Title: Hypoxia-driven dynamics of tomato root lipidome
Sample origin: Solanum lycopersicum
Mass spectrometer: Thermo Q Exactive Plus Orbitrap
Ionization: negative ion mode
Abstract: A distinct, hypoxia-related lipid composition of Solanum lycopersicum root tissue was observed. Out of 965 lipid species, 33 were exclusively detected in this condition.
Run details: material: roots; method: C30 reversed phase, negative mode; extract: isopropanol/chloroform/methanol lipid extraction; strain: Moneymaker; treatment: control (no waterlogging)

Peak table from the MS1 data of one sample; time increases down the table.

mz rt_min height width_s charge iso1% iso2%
112.980 19.66 1.8e5 10 - - -
113.987 19.67 5.4e5 2 - - -
146.922 19.67 9.3e4 11 - - -
810.602 19.68 7.6e4 9 - - -
248.960 19.73 3.5e5 16 - - -
113.023 19.73 2.0e5 6 - - -
112.945 19.76 2.0e5 10 - - -
146.922 19.77 1.0e5 11 1 11 -
257.908 19.77 8.0e4 18 - - -
114.988 19.79 1.3e5 267 - - -
129.018 19.79 8.2e4 129 - - -
113.023 19.80 2.2e5 4 - - -
197.962 19.80 8.3e4 25 - - -
180.972 19.80 7.4e4 45 - - -
527.447 19.81 2.0e5 7 1 38 9
138.018 19.81 1.4e5 31 1 7 -
158.990 19.81 1.2e5 18 - - -
112.989 19.82 8.8e4 128 - - -
206.883 19.82 6.2e4 57 - - -
117.935 19.83 3.4e5 4 - - -
113.925 19.84 2.2e5 6 - - -
112.946 19.86 1.5e5 5 - - -
872.683 19.87 2.5e5 10 1 66 18
100.924 19.88 1.9e5 21 - - -
112.945 19.88 1.7e5 3 - - -
218.877 19.88 1.6e5 27 - - -
867.635 19.88 1.2e5 9 1 61 23
940.670 19.88 6.8e4 9 1 73 -
112.980 19.89 2.0e5 17 - - -
113.925 19.90 3.0e5 3 - - -
133.922 19.90 2.9e5 27 - - -
142.928 19.91 3.1e5 10 - - -
112.981 19.91 1.9e5 19 - - -
224.880 19.91 1.6e5 28 - - -
213.910 19.91 1.5e5 25 - - -
130.928 19.91 1.3e5 27 - - -
100.945 19.91 5.9e4 23 - - -
101.932 19.93 1.8e5 28 - - -
798.602 19.93 7.4e4 10 1 63 15
113.022 19.96 1.5e5 3 - - -
134.893 19.97 2.5e5 10 - - -
210.916 19.97 6.9e4 25 - - -
236.930 19.97 6.0e4 27 - - -
902.694 19.98 3.6e5 13 1 59 19
118.923 19.98 2.9e5 20 - - -
131.914 19.98 1.4e5 18 - - -
159.893 19.98 9.1e4 28 - - -
970.680 19.98 6.7e4 10 1 49 -
117.918 19.99 2.0e5 22 - - -
134.921 19.99 7.4e4 23 - - -
764.602 20.00 3.4e5 8 1 49 17
696.615 20.00 3.0e5 8 1 46 12
159.978 20.00 2.6e5 28 - - -
112.946 20.00 1.8e5 7 - - -
679.567 20.00 1.1e5 9 1 51 22
160.917 20.01 1.7e5 25 - - -
118.925 20.02 1.3e5 22 - - -
824.618 20.04 6.8e4 9 1 57 -
164.894 20.04 6.5e4 29 - - -
112.980 20.05 1.7e5 11 - - -
113.023 20.08 2.0e5 3 - - -
145.049 20.09 2.2e5 39 - - -
146.921 20.09 1.3e5 22 - - -
134.893 20.10 2.7e5 12 - - -
258.901 20.11 2.0e5 20 - - -
112.945 20.11 1.9e5 5 - - -
200.858 20.11 7.5e4 22 - - -
336.855 20.11 7.0e4 21 - - -
101.923 20.11 6.8e4 15 - - -
113.925 20.12 3.1e5 3 - - -
114.933 20.12 2.1e5 27 - - -
136.890 20.12 9.0e4 21 - - -
142.928 20.13 3.1e5 18 - - -
100.924 20.13 1.8e5 8 - - -
156.980 20.16 4.2e5 28 - - -
160.973 20.16 2.6e5 27 - - -
112.980 20.16 2.0e5 13 - - -
112.946 20.16 1.4e5 6 - - -
103.039 20.16 1.3e5 76 1 6 -
984.645 20.16 1.0e5 6 1 63 29
117.918 20.17 2.1e5 5 - - -
821.630 20.17 8.4e4 8 - - -
794.613 20.17 7.2e4 9 1 45 -
938.655 20.18 1.4e5 8 1 67 18
974.722 20.19 9.2e4 10 1 60 -
148.918 20.19 6.2e4 80 - - -
116.920 20.20 5.2e5 3 - - -
113.023 20.21 2.0e5 4 - - -
112.980 20.21 1.7e5 10 - - -
752.602 20.24 1.1e5 13 1 49 11
559.500 20.24 7.3e4 8 - - -
116.920 20.26 2.8e5 2 - - -
684.615 20.29 2.6e5 8 1 46 15
116.920 20.33 2.9e5 3 - - -
127.039 20.34 6.1e4 6 - - -
113.987 20.37 5.0e5 5 - - -
113.023 20.38 2.1e5 5 - - -
116.919 20.39 4.9e5 5 - - -
113.925 20.39 2.0e5 6 - - -
112.980 20.43 1.8e5 11 - - -
112.987 20.43 1.6e5 34 - - -
713.605 20.43 7.1e4 8 1 42 -
810.592 20.44 5.4e5 8 1 56 18
112.946 20.44 1.7e5 5 - - -
112.981 20.46 1.9e5 7 - - -
113.024 20.47 1.2e5 3 - - -
118.923 20.48 3.4e5 8 - - -
134.893 20.49 2.8e5 10 - - -
112.980 20.49 1.8e5 6 - - -
213.910 20.49 1.5e5 21 - - -
131.914 20.49 1.5e5 30 - - -
200.858 20.49 8.6e4 20 - - -
134.920 20.49 8.0e4 19 - - -
900.670 20.49 7.4e4 11 - - -
118.935 20.49 6.5e4 26 - - -
271.016 20.50 1.2e5 19 1 7 -
188.887 20.50 7.0e4 26 - - -
210.916 20.51 8.3e4 21 - - -
118.923 20.52 2.9e5 11 - - -
184.889 20.52 6.7e4 28 - - -
101.923 20.52 6.2e4 22 - - -
113.987 20.53 5.5e5 6 - - -
117.927 20.53 4.6e5 27 - - -
222.878 20.53 3.7e5 28 - - -
113.925 20.53 3.5e5 10 - - -
142.928 20.53 3.1e5 12 - - -
149.936 20.53 3.1e5 88 - - -
133.922 20.53 2.6e5 27 1 10 -
258.901 20.53 2.5e5 19 - - -
220.877 20.53 2.4e5 28 - - -
216.879 20.53 2.3e5 26 - - -
248.960 20.53 2.2e5 17 1 8 -
117.918 20.53 2.2e5 10 - - -
113.023 20.53 2.1e5 8 - - -
114.933 20.53 2.0e5 30 - - -
101.932 20.53 1.9e5 27 - - -
224.880 20.53 1.7e5 22 - - -
902.695 20.53 1.6e5 12 1 54 -
221.878 20.53 1.4e5 27 - - -
218.877 20.53 1.4e5 26 - - -
130.928 20.53 1.2e5 26 - - -
159.893 20.53 8.9e4 23 - - -
156.894 20.53 8.3e4 17 - - -
160.892 20.53 7.9e4 29 - - -
197.962 20.53 7.8e4 17 - - -
336.856 20.53 7.8e4 22 - - -
187.888 20.53 7.0e4 29 - - -
257.908 20.53 6.5e4 23 - - -
236.930 20.53 5.8e4 24 - - -
219.878 20.55 2.5e5 26 - - -
112.980 20.55 1.8e5 11 - - -
160.917 20.55 1.8e5 25 - - -
871.667 20.55 6.4e4 8 1 61 -
101.940 20.55 6.1e4 24 - - -
158.990 20.56 1.0e5 36 - - -
190.887 20.57 1.0e5 27 - - -
912.670 20.58 2.0e5 11 1 58 -
162.892 20.58 1.1e5 30 - - -
884.639 20.64 1.4e5 10 1 55 17
117.935 20.68 4.7e5 8 - - -
113.925 20.68 2.5e5 4 - - -
117.918 20.68 1.6e5 15 - - -
716.597 20.68 6.5e4 9 1 45 -
840.603 20.69 4.5e5 9 - - -
134.893 20.69 2.5e5 8 - - -
112.980 20.69 1.8e5 15 - - -
728.632 20.69 1.3e5 9 1 24 -
136.890 20.69 8.8e4 25 - - -
113.023 20.70 1.9e5 6 - - -
680.618 20.70 1.0e5 7 1 57 17
212.849 20.70 5.9e4 8 - - -
743.616 20.71 8.2e4 8 1 55 12
841.605 20.72 2.9e5 9 1 30 9
134.894 20.72 2.3e5 2 - - -
113.023 20.72 2.0e5 4 - - -
239.059 20.72 8.6e4 9 - - -
112.945 20.75 1.6e5 7 - - -
116.919 20.76 4.6e5 11 - - -
112.981 20.77 1.7e5 9 - - -
158.990 20.78 1.1e5 16 - - -
113.987 20.79 5.3e5 3 - - -
113.023 20.81 1.9e5 3 - - -
145.049 20.83 2.3e5 80 - - -
112.946 20.83 1.4e5 6 - - -
113.024 20.83 1.4e5 4 - - -
113.987 20.85 5.0e5 8 - - -
113.023 20.86 1.9e5 2 - - -
121.028 20.86 1.7e5 94 - - -
112.946 20.87 1.3e5 2 - - -
146.922 20.90 1.2e5 11 - - -
884.685 20.91 1.3e5 9 1 69 28
116.920 20.92 2.4e5 4 - - -
146.922 20.93 1.0e5 6 - - -
843.635 20.95 1.2e5 8 - - -
113.023 20.97 1.5e5 3 - - -
844.639 20.98 6.5e4 9 - - -
228.905 21.00 9.5e4 30 - - -
117.918 21.01 9.9e4 3 - - -
855.635 21.01 2.0e5 9 1 62 21
813.621 21.02 1.5e5 8 1 31 8
113.925 21.04 1.7e5 3 - - -
112.945 21.06 1.7e5 11 - - -
812.617 21.07 3.2e5 8 - - -
113.987 21.08 5.2e5 8 - - -
138.018 21.08 1.5e5 66 - - -
103.039 21.08 1.2e5 28 - - -
698.630 21.08 9.6e4 8 1 48 -
766.618 21.08 6.1e4 8 1 36 -
113.023 21.09 2.2e5 3 - - -
112.980 21.09 1.8e5 10 - - -
117.918 21.09 1.6e5 9 - - -
113.925 21.14 2.5e5 6 - - -
117.924 21.15 6.0e4 16 - - -
112.980 21.16 2.1e5 9 - - -
711.634 21.17 8.1e4 10 1 29 -
573.516 21.17 7.4e4 10 1 17 -
197.962 21.18 1.2e5 20 - - -
149.936 21.19 3.6e5 165 - - -
113.925 21.19 3.0e5 2 - - -
118.923 21.19 2.4e5 15 - - -
220.877 21.19 2.3e5 15 - - -
710.631 21.19 2.0e5 8 - - -
778.618 21.19 1.9e5 8 1 46 -
257.908 21.19 7.0e4 15 - - -
156.894 21.19 6.2e4 17 - - -
287.866 21.19 5.9e4 15 - - -
258.901 21.20 2.0e5 14 - - -
219.878 21.20 1.9e5 15 - - -
216.879 21.20 1.8e5 15 - - -
271.016 21.20 1.5e5 18 - - -
224.880 21.20 1.5e5 14 - - -
218.877 21.20 1.2e5 15 - - -
294.950 21.20 9.0e4 20 1 12 -
160.892 21.20 8.3e4 13 - - -
180.972 21.20 8.0e4 19 - - -
200.858 21.20 7.9e4 14 - - -
290.866 21.20 7.5e4 19 - - -
159.893 21.20 7.1e4 18 - - -
145.926 21.20 5.9e4 17 - - -
148.918 21.20 5.9e4 34 - - -
134.893 21.21 2.3e5 14 - - -
158.990 21.21 1.0e5 27 - - -
190.887 21.21 9.2e4 15 - - -
134.920 21.21 7.2e4 15 - - -
187.888 21.21 6.7e4 15 - - -
222.878 21.22 3.5e5 15 - - -
142.928 21.22 2.5e5 19 - - -
213.910 21.22 1.6e5 17 1 11 -
210.916 21.22 8.2e4 17 - - -
117.935 21.24 4.7e5 20 - - -
117.918 21.24 1.8e5 6 - - -
100.924 21.24 1.7e5 14 1 8 28
160.917 21.24 1.5e5 17 - - -
221.878 21.24 1.2e5 14 - - -
118.925 21.24 1.1e5 20 - - -
162.892 21.24 1.0e5 17 1 11 19
854.618 21.24 9.2e4 9 1 75 -
336.856 21.24 6.6e4 14 - - -
136.890 21.24 5.9e4 17 - - -
127.039 21.24 5.8e4 9 - - -
113.925 21.25 2.9e5 7 - - -
808.629 21.25 1.8e5 8 1 53 17
118.935 21.25 6.4e4 19 - - -
248.960 21.27 2.9e5 21 1 6 -
113.023 21.27 2.0e5 7 - - -
121.028 21.27 1.8e5 80 - - -
741.645 21.27 7.2e4 8 - - -
888.670 21.28 8.9e4 11 1 74 -
112.980 21.30 1.5e5 3 - - -
112.946 21.30 1.4e5 5 - - -
116.919 21.30 5.4e5 11 - - -
112.981 21.30 1.5e5 3 - - -
113.022 21.32 1.0e5 2 - - -
146.922 21.34 1.2e5 46 - - -
843.636 21.38 3.5e5 9 1 63 20
113.024 21.38 1.2e5 1 - - -
976.737 21.40 1.2e5 11 1 65 29
740.641 21.44 1.5e5 18 - - -
113.023 21.45 1.9e5 4 - - -
158.990 21.45 7.8e4 4 - - -
698.630 21.45 7.8e4 8 1 52 13
112.980 21.48 1.6e5 11 - - -
112.945 21.48 1.6e5 11 - - -
113.987 21.50 5.5e5 12 - - -
113.925 21.50 2.2e5 8 - - -
113.023 21.51 2.1e5 5 - - -
158.990 21.51 9.3e4 15 - - -
112.980 21.53 1.7e5 10 - - -
200.858 21.53 7.0e4 22 - - -
134.920 21.53 6.5e4 6 - - -
146.926 21.53 6.2e4 26 - - -
145.926 21.54 6.3e4 26 - - -
916.710 21.55 1.6e5 14 1 52 -
127.039 21.55 6.3e4 3 - - -
117.935 21.56 4.6e5 3 - - -
118.923 21.57 2.4e5 20 - - -
258.901 21.57 1.8e5 22 - - -
134.893 21.58 3.2e5 5 - - -
236.930 21.58 5.9e4 17 - - -
160.917 21.59 1.7e5 24 - - -
100.924 21.59 1.6e5 27 1 9 -
136.890 21.59 1.0e5 13 - - -
664.623 21.59 1.0e5 8 1 55 16
810.556 21.59 7.7e4 6 - - -
700.602 21.59 7.4e4 7 1 50 -
127.039 21.59 6.2e4 2 - - -
727.621 21.59 1.2e5 9 1 58 -
116.920 21.61 5.5e5 2 - - -
112.980 21.61 1.5e5 9 - - -
134.893 21.62 3.2e5 6 - - -
113.023 21.66 1.9e5 6 - - -
117.918 21.66 1.8e5 16 - - -
112.980 21.66 1.6e5 14 - - -
898.654 21.68 2.1e5 8 1 57 18
134.920 21.68 6.3e4 21 - - -
869.651 21.69 9.2e4 8 1 66 24
261.914 21.69 9.2e4 26 - - -
728.642 21.71 6.0e4 8 1 68 -
881.651 21.73 3.1e5 8 1 56 24
228.905 21.73 1.0e5 18 - - -
103.039 21.74 1.1e5 29 - - -
158.990 21.76 9.7e4 8 - - -
294.950 21.76 7.0e4 11 - - -
210.916 21.77 6.8e4 26 - - -
160.892 21.77 6.2e4 18 - - -
116.920 21.78 5.5e5 2 - - -
117.935 21.79 4.3e5 9 - - -
113.925 21.79 2.5e5 13 - - -
134.893 21.79 2.0e5 3 - - -
117.918 21.79 1.7e5 11 - - -
213.910 21.79 1.2e5 24 - - -
227.981 21.79 6.1e4 12 1 25 -
145.086 21.80 7.8e4 177 - - -
118.935 21.80 6.1e4 24 - - -
336.856 21.80 5.9e4 14 - - -
113.023 21.81 2.0e5 6 - - -
116.920 21.83 4.9e5 3 - - -
585.525 21.83 8.7e4 11 - - -
854.618 21.83 7.4e4 7 1 71 29
800.618 21.85 2.4e5 8 1 53 16
808.628 21.85 1.8e5 7 1 50 16
112.980 21.85 1.7e5 15 - - -
112.944 21.85 1.4e5 6 - - -
740.641 21.85 1.4e5 8 1 44 16
113.987 21.88 5.5e5 2 - - -
146.922 21.89 1.0e5 27 - - -
239.059 21.89 8.9e4 11 - - -
112.945 21.90 1.7e5 6 - - -
112.980 21.90 1.7e5 9 - - -
313.079 21.90 6.1e4 10 1 27 17
112.980 21.96 1.9e5 10 - - -
146.922 21.97 1.2e5 5 - - -
158.990 22.01 1.0e5 25 - - -
290.866 22.01 7.1e4 22 - - -
134.893 22.02 1.4e5 5 - - -
117.935 22.03 3.2e5 7 - - -
116.920 22.05 4.5e5 5 - - -
112.980 22.06 1.8e5 21 - - -
826.633 22.06 7.8e4 11 - - -
113.024 22.08 1.5e5 12 - - -
113.925 22.09 2.1e5 4 - - -
112.946 22.11 1.6e5 14 - - -
113.925 22.12 2.6e5 2 - - -
113.023 22.12 2.1e5 6 - - -
145.049 22.13 2.5e5 22 1 8 -
895.667 22.13 1.1e5 8 1 60 20
585.525 22.15 1.6e5 10 1 41 12
103.039 22.15 1.2e5 20 - - -
694.636 22.16 2.3e5 8 1 48 11
114.933 22.16 2.1e5 19 - - -
122.023 22.16 6.8e4 234 - - -
221.878 22.17 1.3e5 20 - - -
159.893 22.17 7.5e4 10 - - -
930.725 22.17 5.9e4 10 1 76 29
112.981 22.18 1.6e5 10 - - -
113.024 22.18 1.2e5 6 - - -
117.935 22.19 5.4e5 3 - - -
317.006 22.19 6.0e4 10 - - -
156.980 22.21 3.7e5 17 - - -
142.928 22.21 2.9e5 15 - - -
133.922 22.21 2.7e5 17 1 10 -
219.878 22.21 2.1e5 21 - - -
113.023 22.21 1.9e5 4 - - -
101.932 22.21 1.8e5 16 1 9 -
160.917 22.21 1.6e5 17 - - -
271.016 22.21 1.5e5 20 - - -
224.880 22.21 1.3e5 20 - - -
197.962 22.21 1.1e5 21 - - -
294.950 22.21 9.7e4 11 - - -
200.858 22.21 9.4e4 10 - - -
136.890 22.21 9.3e4 15 - - -
160.978 22.21 9.1e4 14 - - -
160.892 22.21 8.9e4 20 - - -
134.920 22.21 8.1e4 10 - - -
156.894 22.21 7.1e4 19 - - -
336.855 22.21 7.0e4 17 - - -
118.935 22.21 6.8e4 16 - - -
113.925 22.22 3.4e5 7 - - -
222.878 22.22 3.3e5 21 - - -
248.960 22.22 2.9e5 10 1 5 -
